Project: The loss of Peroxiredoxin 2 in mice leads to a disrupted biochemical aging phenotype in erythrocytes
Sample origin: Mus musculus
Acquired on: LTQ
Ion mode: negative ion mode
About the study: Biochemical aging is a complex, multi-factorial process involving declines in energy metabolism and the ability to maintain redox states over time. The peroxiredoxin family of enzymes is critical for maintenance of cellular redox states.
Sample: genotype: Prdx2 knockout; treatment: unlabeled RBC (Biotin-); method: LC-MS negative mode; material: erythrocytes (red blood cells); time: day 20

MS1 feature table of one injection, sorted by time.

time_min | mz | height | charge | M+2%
5.30 | 820.8 | 7.9e3 | - | -
5.30 | 419.3 | 7.5e3 | - | -
5.30 | 782.4 | 7.3e3 | - | -
5.30 | 148.2 | 6.9e3 | - | -
5.30 | 244.2 | 6.7e3 | - | -
5.30 | 468.5 | 6.3e3 | - | -
5.30 | 884.2 | 6.2e3 | - | -
5.30 | 378.2 | 6.2e3 | - | -
5.30 | 245.3 | 5.7e3 | - | -
5.30 | 565.1 | 5.5e3 | - | -
5.30 | 618.6 | 5.1e3 | - | -
5.30 | 393.9 | 4.1e3 | - | -
5.30 | 178.3 | 4.1e3 | - | -
5.30 | 877.5 | 3.9e3 | - | -
5.30 | 637.3 | 3.8e3 | - | -
5.30 | 777.6 | 3.5e3 | - | -
5.30 | 690.3 | 3.1e3 | - | -
5.31 | 415.2 | 1.0e4 | - | -
5.31 | 338.2 | 1.0e4 | - | -
5.31 | 532.3 | 9.5e3 | - | -
5.31 | 344.1 | 9.0e3 | - | -
5.31 | 486.1 | 8.7e3 | - | -
5.31 | 230.1 | 8.6e3 | - | -
5.31 | 531.4 | 7.9e3 | - | -
5.31 | 554.3 | 7.0e3 | - | -
5.31 | 574.6 | 5.0e3 | - | -
5.31 | 407.6 | 4.0e3 | - | -
5.31 | 204.4 | 3.7e3 | - | -
5.31 | 306.2 | 3.5e3 | - | -
5.31 | 546.3 | 3.5e3 | - | -
5.31 | 502.3 | 9.6e3 | - | -
5.31 | 650.5 | 6.8e3 | - | -
5.31 | 549.5 | 6.8e3 | - | -
5.31 | 472.2 | 6.4e3 | - | -
5.31 | 443.2 | 6.3e3 | - | -
5.31 | 597.3 | 6.2e3 | - | -
5.31 | 550.6 | 5.6e3 | - | -
5.31 | 806.1 | 5.5e3 | - | -
5.31 | 519.0 | 4.3e3 | - | -
5.31 | 801.3 | 2.8e3 | - | -
